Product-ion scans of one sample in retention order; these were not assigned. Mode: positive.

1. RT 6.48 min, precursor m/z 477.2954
strong (>30%): 349.2118 351.2274 477.2952
medium (5-30%): 197.0545 350.2193 459.2857
weak (<5%): 117.0288 135.8757 188.8576 237.0857

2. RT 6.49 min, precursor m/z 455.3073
strong (>30%): 455.3086
medium (5-30%): 150.0656 178.9737 269.9345 328.2357 362.8220 411.3242

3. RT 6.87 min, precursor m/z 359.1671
strong (>30%): 359.1678
medium (5-30%): 90.9476 165.0006 168.9941 357.1526
weak (<5%): 77.0102 80.0668 116.9632 134.9896 146.9897 160.8898 161.0060 166.9791 175.0207 189.0365 191.1663 192.9934 199.0053 203.0518 207.0109 209.0269 255.0851 307.1126

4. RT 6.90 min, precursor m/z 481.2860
strong (>30%): 481.2873
medium (5-30%): 75.0444 355.2248 440.3226
weak (<5%): 77.0247

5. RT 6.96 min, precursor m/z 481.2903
strong (>30%): 355.2246 440.3222 481.2901
medium (5-30%): 439.3148
weak (<5%): 254.0985 345.2038 355.1797 433.1392 440.2637

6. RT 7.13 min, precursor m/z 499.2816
strong (>30%): 499.2813
medium (5-30%): 90.9769 158.9646 226.9520 458.3329
weak (<5%): 137.9029 157.8203 362.1672 392.1303

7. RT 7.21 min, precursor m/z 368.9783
strong (>30%): 318.9856 332.0119 334.0089 368.9778
medium (5-30%): 316.9882 353.9539

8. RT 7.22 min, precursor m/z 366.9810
strong (>30%): 316.9883 332.0117 366.9811

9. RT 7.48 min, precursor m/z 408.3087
strong (>30%): 81.0188 94.0264 250.1782 266.1727
medium (5-30%): 95.0343 108.0420 136.0731 150.0890 164.1049 178.1204 192.1356 206.1518 221.1754 236.1629 248.1622 406.2947
weak (<5%): 90.9767 179.1284

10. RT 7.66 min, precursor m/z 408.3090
strong (>30%): 81.0188 94.0265 250.1782
medium (5-30%): 95.0343 108.0419 122.0576 136.0734 150.0893 164.1048 178.1207 192.1363 206.1516 220.1669 221.1750 236.1631 266.1737

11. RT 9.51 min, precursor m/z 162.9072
strong (>30%): 80.9482 105.0335
medium (5-30%): 111.9035 122.0718 123.0793 132.0801

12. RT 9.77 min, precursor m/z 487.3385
strong (>30%): 180.1019 487.3390
medium (5-30%): 87.9769 138.0915 139.0949 181.1054 428.3575 445.3865
weak (<5%): 121.9784 220.9527 240.1389 261.1926 402.3437

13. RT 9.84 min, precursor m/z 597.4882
strong (>30%): 470.3737 471.3812 597.4910
medium (5-30%): 469.3624
weak (<5%): 422.2989

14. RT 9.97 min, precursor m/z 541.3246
strong (>30%): 541.3242
medium (5-30%): 337.2648 509.3028
weak (<5%): 81.0699 91.9050 200.1300 443.4331 453.2747 500.3788

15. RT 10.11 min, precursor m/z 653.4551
strong (>30%): 653.4543
medium (5-30%): 147.0782 148.0858 149.0940 217.1205 269.1514 309.1835 323.1984 325.1774 365.2090 380.2320 415.2590 431.2558
weak (<5%): 91.9055 108.0549 161.0937 179.1047 189.9725 192.1130 205.1196 232.1430 244.7355 245.1526 274.1553 319.1693 322.1907 335.1978 339.1949 349.2163 365.7647 367.2262 445.2702 508.4061 547.3730 578.3878 623.4374

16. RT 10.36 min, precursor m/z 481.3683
strong (>30%): 481.3678
medium (5-30%): 226.2164 263.1983 282.2807 313.1812
weak (<5%): 225.2311 243.2434 263.1722 299.3063 431.3889

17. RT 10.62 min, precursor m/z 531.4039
strong (>30%): 105.0006 191.1069 430.3400
medium (5-30%): 85.1012 192.1098 429.3351
weak (<5%): 97.1013 111.1167

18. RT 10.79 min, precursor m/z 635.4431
strong (>30%): 347.1985 362.2222 635.4443
medium (5-30%): 295.1679 310.1890
weak (<5%): 87.0070 158.1329 161.0940 182.7905 303.2794 617.8671

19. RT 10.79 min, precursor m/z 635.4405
strong (>30%): 347.1987 362.2224 635.4446
medium (5-30%): 295.1679 310.1913
weak (<5%): 161.0936 222.0143 311.2017 406.0942 546.7424

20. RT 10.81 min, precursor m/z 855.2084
strong (>30%): 855.2070
medium (5-30%): 91.0574 223.0625 287.0070 299.0633 301.0612 356.0707 357.0682 358.0691 361.0284 794.7313
weak (<5%): 91.9020 105.0547 152.9695 167.0554 354.0578 463.6911 474.3064 642.5770 696.0502 710.4260

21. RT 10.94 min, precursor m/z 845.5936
strong (>30%): 567.2977 845.5909
medium (5-30%): 421.2400 493.2605 494.2677 566.2859
weak (<5%): 479.2440

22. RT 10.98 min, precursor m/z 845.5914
strong (>30%): 567.2974 845.5903
medium (5-30%): 91.9043 421.2377 493.2611 494.2678 566.2909
weak (<5%): 479.2462

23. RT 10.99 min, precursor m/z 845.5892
strong (>30%): 567.2972 845.5922
medium (5-30%): 421.2380 479.2459 493.2603 494.2664 566.2849

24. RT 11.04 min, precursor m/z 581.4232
strong (>30%): 313.1810 341.2128 581.4202
medium (5-30%): 263.9581
weak (<5%): 95.0854 119.0858 195.9702 291.2297 331.9468

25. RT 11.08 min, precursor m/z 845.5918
strong (>30%): 567.2975 845.5923
medium (5-30%): 421.2404 479.2444 493.2601 494.2664 566.2913

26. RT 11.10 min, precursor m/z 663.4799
strong (>30%): 507.3654
medium (5-30%): 79.0156 109.1014 138.0287 139.0367 195.0992 198.0497 207.1116 211.0588 223.1312 251.1257 297.9609 299.1953 313.2739 335.2567 407.2775 463.3408 505.3538 517.3900 518.3943 527.4052 551.3277 617.4756 663.4735
weak (<5%): 81.0701 129.1277

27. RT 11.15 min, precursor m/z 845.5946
strong (>30%): 567.2971 845.5940
medium (5-30%): 421.2387 479.2452 493.2629 494.2698 566.2894

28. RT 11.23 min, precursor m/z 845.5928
strong (>30%): 567.2971 845.5934
medium (5-30%): 421.2381 479.2443 493.2647 494.2683 566.2889

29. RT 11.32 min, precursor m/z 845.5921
strong (>30%): 567.2971 845.5944
medium (5-30%): 421.2385 479.2451 493.2597 494.2676 566.2901
weak (<5%): 241.2174

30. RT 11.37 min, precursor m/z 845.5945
strong (>30%): 567.2972 845.5938
medium (5-30%): 421.2399 449.2702 479.2425 493.2600 494.2689 566.2899

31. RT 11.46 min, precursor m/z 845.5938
strong (>30%): 567.2971 845.5931
medium (5-30%): 421.2389 479.2433 493.2603 494.2672 566.2889

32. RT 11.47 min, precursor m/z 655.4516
strong (>30%): 587.4646
medium (5-30%): 90.9768 91.9024

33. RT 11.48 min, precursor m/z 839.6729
strong (>30%): 839.6752
medium (5-30%): 291.1924 583.4343 585.4480
weak (<5%): 84.9164 95.0856 137.8355 250.1819 296.7830 355.7433 462.2879 511.6163

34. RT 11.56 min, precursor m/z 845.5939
strong (>30%): 567.2972 845.5933
medium (5-30%): 421.2386 479.2445 493.2603 494.2664 566.2898

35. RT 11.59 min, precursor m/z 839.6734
strong (>30%): 839.6741
medium (5-30%): 291.1930 583.4370 585.4503
weak (<5%): 81.0701 129.9593 135.9018 247.9257 305.7455 491.5452 644.2955

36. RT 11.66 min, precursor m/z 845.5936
strong (>30%): 567.2971 845.5937
medium (5-30%): 421.2393 479.2455 493.2607 494.2686 566.2898

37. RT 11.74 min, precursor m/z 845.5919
strong (>30%): 567.2975 845.5934
medium (5-30%): 421.2383 479.2444 493.2610 494.2673 566.2902

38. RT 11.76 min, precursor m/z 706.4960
strong (>30%): 439.2038 495.2663 551.3290 607.3916 663.4543
medium (5-30%): 327.0785 383.1411

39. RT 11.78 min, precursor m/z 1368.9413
strong (>30%): 439.2039 495.2664 551.3290 607.3917 663.4545
medium (5-30%): 383.1413
weak (<5%): 327.0780

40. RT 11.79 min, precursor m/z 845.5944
strong (>30%): 567.2971 845.5936
medium (5-30%): 421.2389 479.2497 493.2598 494.2681 566.2893

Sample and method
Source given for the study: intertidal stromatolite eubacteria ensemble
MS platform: Q Exactive
Preparation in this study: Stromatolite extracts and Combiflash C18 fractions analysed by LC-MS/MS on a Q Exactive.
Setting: intertidal pool
Study: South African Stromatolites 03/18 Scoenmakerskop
